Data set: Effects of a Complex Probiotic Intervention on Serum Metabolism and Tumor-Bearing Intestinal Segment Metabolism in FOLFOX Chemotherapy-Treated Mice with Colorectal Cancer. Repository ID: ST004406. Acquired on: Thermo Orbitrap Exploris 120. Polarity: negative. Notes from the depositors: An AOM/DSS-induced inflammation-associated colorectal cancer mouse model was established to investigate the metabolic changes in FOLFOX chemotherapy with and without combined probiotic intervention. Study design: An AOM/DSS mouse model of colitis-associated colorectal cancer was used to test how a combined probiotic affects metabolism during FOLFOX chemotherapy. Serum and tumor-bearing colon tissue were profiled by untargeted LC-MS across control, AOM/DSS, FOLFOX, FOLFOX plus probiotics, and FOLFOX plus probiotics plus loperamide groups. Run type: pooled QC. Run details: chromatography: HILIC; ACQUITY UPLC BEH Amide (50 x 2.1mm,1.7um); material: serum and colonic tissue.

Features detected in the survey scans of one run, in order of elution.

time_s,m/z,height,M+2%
188,376.905,6.3e4,-
188,572.859,6.2e4,-
188,164.938,4.3e4,-
188,530.848,3.9e4,-
188,217.029,3.3e4,-
188,314.064,2.5e4,-
189,196.072,5.6e5,-
189,495.267,4.3e4,-
189,334.895,4.1e4,-
189,575.834,2.6e4,-
189,318.863,2.4e4,-
189,556.885,2.4e4,-
189,398.123,2.3e4,-
190,242.051,3.3e5,-
190,773.926,5.6e4,-
190,230.114,5.0e4,-
190,236.918,2.4e4,-
190,88.040,3.3e5,-
190,341.083,3.3e5,-
190,173.056,2.1e5,-
190,253.056,4.6e4,-
190,413.167,4.4e4,-
190,325.088,4.2e4,-
191,229.082,6.8e4,-
192,102.056,1.2e5,-
192,213.113,4.4e4,-
192,458.908,3.1e4,-
193,271.154,3.7e4,-
193,243.123,3.3e4,-
194,199.097,1.5e5,-
194,360.931,3.4e4,-
194,478.984,2.7e4,-
194,254.014,2.5e4,-
195,201.113,1.1e5,-
195,442.935,2.8e4,-
196,344.957,7.0e4,-
197,680.954,1.8e6,-
197,472.002,5.8e5,-
197,101.024,5.1e5,-
198,373.009,1.5e6,-
198,127.001,1.4e6,-
198,171.027,8.7e5,-
198,291.006,8.5e5,-
198,485.001,8.3e5,-
198,649.007,7.1e5,-
198,731.010,5.4e5,-
198,1078.366,9.2e5,-
198,429.021,6.7e5,-
198,783.023,5.6e5,-
198,902.958,4.3e5,-
198,426.998,4.2e5,-
199,97.672,1.7e6,-
199,455.012,1.5e6,-
199,106.783,1.2e6,-
199,1161.996,9.7e5,-
199,109.445,7.9e5,-
199,1152.718,6.3e5,-
199,306.013,6.0e5,-
199,674.031,5.8e5,-
199,99.003,5.2e5,-
199,137.759,5.2e5,-
199,85.335,4.7e5,-
199,70.560,3.8e5,-
199,112.670,3.7e5,-
199,155.032,3.4e5,-
199,116.972,3.2e5,-
200,756.538,1.9e6,-
200,1190.513,1.8e6,-
200,70.449,1.7e6,-
200,1161.492,1.6e6,-
200,537.014,1.5e6,-
200,1141.024,1.4e6,-
200,91.222,1.3e6,-
200,79.560,1.3e6,-
200,1105.703,1.2e6,-
200,1160.372,8.6e5,-
200,1141.357,6.9e5,-
200,867.017,6.7e5,-
200,1152.384,6.2e5,-
200,115.894,6.2e5,-
200,88.671,5.8e5,-
200,96.757,5.6e5,-
200,565.046,5.5e5,-
200,117.257,5.5e5,-
200,89.891,5.3e5,-
200,483.042,5.1e5,-
200,401.040,5.1e5,-
200,94.447,5.0e5,-
200,108.114,4.9e5,-
200,264.015,4.7e5,-
200,80.780,4.1e5,-
200,76.256,4.0e5,-
200,444.983,3.6e5,-
200,209.003,3.2e5,-
200,82.111,1.4e6,-
200,100.334,1.0e6,-
200,567.004,9.8e5,-
200,619.017,9.6e5,-
200,701.020,9.0e5,-
200,118.557,7.1e5,-
200,402.998,5.9e5,-
200,417.035,4.8e5,-
200,499.038,4.4e5,-
200,104.890,4.2e5,-
200,86.667,4.1e5,-
200,335.032,3.1e5,-
201,997.486,2.1e6,-
201,915.484,2.0e6,-
201,1079.489,1.9e6,-
201,1038.488,1.9e6,-
201,1131.969,1.8e6,-
201,1050.469,1.6e6,-
201,72.999,1.6e6,-
201,575.493,1.4e6,-
201,673.025,1.4e6,-
201,141.028,1.3e6,-
201,942.993,1.1e6,-
201,1132.473,9.8e5,-
201,1173.473,9.8e5,-
201,1091.472,9.7e5,-
201,763.459,8.1e5,-
201,77.555,4.5e5,-
201,717.992,4.5e5,-
202,594.987,2.0e6,-
202,688.970,1.9e6,-
202,1020.947,1.8e6,-
202,1143.951,1.7e6,-
202,669.476,1.7e6,-
202,845.462,1.6e6,-
202,1061.948,1.6e6,-
202,979.944,1.5e6,-
202,635.988,1.5e6,-
202,1102.949,1.5e6,-
202,886.464,1.5e6,-
202,1009.467,1.5e6,-
202,804.461,1.4e6,-
202,628.475,1.3e6,-
202,968.466,1.2e6,-
202,927.465,1.1e6,-
202,1103.452,8.0e5,-
202,1021.449,7.9e5,-
202,1048.959,6.8e5,-
202,1196.934,6.3e5,-
202,1144.454,5.8e5,-
202,1115.434,5.0e5,-
202,677.494,4.6e5,-
202,721.956,2.1e6,-
202,647.970,1.9e6,-
202,729.972,1.8e6,-
202,938.943,1.7e6,-
202,897.942,1.7e6,-
202,856.941,1.4e6,-
202,1032.927,1.3e6,-
202,884.952,1.2e6,-
202,815.939,1.2e6,-
202,770.974,1.2e6,-
202,676.990,1.2e6,-
202,1114.929,1.1e6,-
202,533.989,1.1e6,-
202,545.970,9.5e5,-
202,966.956,9.5e5,-
202,991.925,9.0e5,-
202,1073.930,8.3e5,-
202,553.985,7.3e5,-
202,587.474,7.2e5,-
202,782.954,7.2e5,-
202,648.471,6.1e5,-
202,689.472,6.0e5,-
202,898.446,5.7e5,-
202,816.443,5.0e5,-
202,876.938,4.6e5,-
202,730.474,4.5e5,-
202,553.010,4.0e5,-
202,607.471,3.8e5,-
202,73.029,3.7e5,-
202,642.980,2.9e5,-
203,662.059,2.0e6,-
203,532.981,1.7e6,-
203,252.045,1.7e6,-
203,950.924,1.3e6,-
203,639.953,1.2e6,-
203,606.969,1.1e6,-
203,774.938,1.0e6,-
203,700.951,8.1e5,-
203,741.952,7.6e5,-
203,802.950,7.4e5,-
203,868.922,7.4e5,-
203,389.999,7.0e5,-
203,733.937,6.9e5,-
203,909.922,6.9e5,-
203,857.442,6.0e5,-
203,565.967,5.9e5,-
203,681.457,5.2e5,-
203,179.055,4.5e5,-
203,720.947,4.3e5,-
203,827.920,4.1e5,-
203,835.937,3.6e5,-
203,618.948,3.4e5,-
204,598.953,1.0e6,-
204,173.017,7.9e5,-
204,704.081,7.4e5,-
204,604.017,6.0e5,-
204,538.046,5.4e5,-
204,786.919,4.4e5,-
204,374.041,4.3e5,-
204,101.024,4.2e5,-
204,794.935,3.7e5,-
204,753.933,3.5e5,-
204,651.935,3.1e5,-
204,921.904,2.3e5,-
204,141.034,2.3e5,-
204,381.008,2.3e5,-
204,646.039,1.5e6,-
204,480.055,1.4e6,-
204,622.078,1.3e6,-
204,398.052,1.2e6,-
204,728.042,1.2e6,-
204,234.046,1.2e6,-
204,316.049,1.1e6,-
204,562.057,9.8e5,-
204,564.037,8.4e5,-
204,668.021,6.1e5,-
204,119.016,5.7e5,-
204,482.034,5.2e5,-
204,263.096,4.9e5,-
204,504.969,2.9e5,-
204,633.487,2.5e5,-
204,586.019,2.2e5,-
204,839.902,1.6e5,-
205,152.043,8.3e5,-
205,196.993,3.6e5,-
205,692.936,3.3e5,-
205,155.001,2.8e5,-
205,87.008,2.3e5,-
205,112.051,2.1e5,-
205,122.022,1.8e5,-
205,734.439,1.7e5,-
205,94.980,1.6e5,-
205,908.915,1.2e5,-
206,450.978,1.2e6,-
206,172.957,1.2e6,-
206,232.924,3.5e5,-
206,638.944,3.5e5,-
206,282.251,3.4e5,-
206,103.040,3.2e5,-
206,557.951,3.0e5,-
206,182.031,2.5e5,-
206,191.019,2.5e5,-
206,112.985,2.4e5,-
206,671.932,2.1e5,-
206,577.947,2.0e5,-
206,745.917,2.0e5,-
206,129.019,1.8e5,-
206,724.914,1.6e5,-
206,892.883,1.5e5,-
206,235.953,1.5e5,-
206,75.008,1.5e5,-
206,115.003,1.3e5,-
206,536.946,1.1e5,-
206,227.201,9.6e4,-
206,157.970,8.8e4,-
206,90.027,7.1e4,-
206,368.975,8.8e5,-
206,256.235,5.8e5,-
206,516.950,4.5e5,-
206,704.916,3.2e5,-
206,622.914,2.8e5,-
206,556.942,2.0e5,-
206,610.933,1.9e5,-
206,630.929,1.6e5,-
206,194.905,1.5e5,-
206,810.881,1.4e5,-
206,826.912,1.4e5,-
206,744.910,1.2e5,-
206,769.879,9.0e4,-
206,187.108,6.3e4,-
207,220.118,8.6e5,-
207,286.973,5.9e5,-
207,434.947,3.7e5,-
207,146.082,3.7e5,-
207,204.970,3.5e5,-
207,101.980,1.9e5,-
207,183.027,1.5e5,-
207,589.928,1.4e5,-
207,302.121,1.3e5,-
207,757.899,1.2e5,-
207,683.912,1.1e5,-
207,528.931,1.1e5,-
207,695.893,1.0e5,-
207,654.891,9.3e4,-
207,548.927,9.2e4,-
207,116.928,8.9e4,-
207,875.843,8.9e4,-
207,634.895,8.9e4,-
207,646.875,8.0e4,-
207,662.907,7.7e4,-
207,916.844,7.6e4,-
207,560.907,5.5e4,-
207,344.957,5.5e4,-
207,134.865,4.6e4,-
207,768.871,4.0e4,-
208,352.944,2.7e5,-
208,156.990,2.2e5,-
208,581.912,1.4e5,-
208,392.937,1.3e5,-
208,834.841,1.2e5,-
208,474.939,1.2e5,-
208,540.911,1.1e5,-
208,642.910,8.8e4,-
208,675.896,8.6e4,-
208,748.874,8.3e4,-
208,822.861,7.5e4,-
208,125.899,7.3e4,-
208,310.934,7.2e4,-
208,102.056,7.0e4,-
208,426.960,6.8e4,-
208,687.876,6.6e4,-
208,789.877,6.5e4,-
208,458.908,6.2e4,-
208,361.235,6.0e4,-
208,887.825,5.1e4,-
208,147.962,4.9e4,-
208,593.893,4.5e4,-
208,1034.790,4.4e4,-
208,1010.828,4.1e4,-
208,613.889,4.0e4,-
208,846.823,3.8e4,-
208,570.434,3.4e4,-
208,217.002,6.3e5,-
208,716.897,1.1e5,-
208,182.988,1.0e5,-
208,140.999,7.9e4,-
208,164.977,6.8e4,-
208,580.903,6.7e4,-
208,705.419,5.0e4,-
208,262.954,5.0e4,-
208,234.975,4.4e4,-
208,498.901,3.1e4,-
209,280.235,3.4e5,-
209,201.025,2.5e5,-
209,130.087,1.9e5,-
209,270.941,1.3e5,-
209,216.087,1.0e5,-
209,257.238,5.6e4,-
209,188.939,4.0e4,-
209,133.106,3.0e4,-
209,928.825,2.7e4,-
209,127.897,2.6e4,-
209,811.878,2.3e4,-
210,217.107,1.2e5,-
210,131.034,1.1e5,-
210,269.248,9.7e4,-
210,981.809,3.5e4,-
210,684.413,2.8e4,-
210,195.905,2.8e4,-
211,286.059,1.0e6,-
211,239.076,3.6e5,-
211,368.062,2.0e5,-
211,173.092,1.0e5,-
211,679.918,2.4e4,-
212,341.108,3.3e5,-
212,173.081,1.3e5,-
212,259.129,4.3e4,-
212,159.029,2.7e4,-
213,121.029,4.3e5,-
213,249.996,3.9e5,-
213,404.103,1.3e5,-
214,290.019,9.6e5,-
214,146.959,4.3e4,-
214,614.929,4.1e4,-
214,272.882,3.3e4,-
214,393.084,2.5e4,-
215,630.958,5.2e4,-
215,696.930,3.1e4,-
216,224.023,4.4e5,-
216,217.119,9.4e4,-
216,200.053,7.0e4,-
216,970.478,3.7e4,-
216,577.969,3.5e4,-
216,511.995,2.4e4,-
217,173.009,5.8e4,-
217,548.955,5.1e4,-
217,236.952,2.5e4,-
217,654.919,2.3e4,-
218,159.066,4.1e4,-
218,657.320,2.0e5,-
218,108.093,5.1e4,-
218,162.939,3.3e4,-
218,458.188,2.7e4,-
219,150.031,1.0e5,-
219,919.456,3.0e4,-
219,765.024,2.9e4,-
219,167.931,2.8e4,-
220,661.040,7.8e4,-
220,579.037,7.4e4,-
220,601.019,5.3e4,-
220,683.022,5.1e4,-
220,497.035,4.2e4,-
220,743.042,4.0e4,-
220,519.016,3.3e4,-
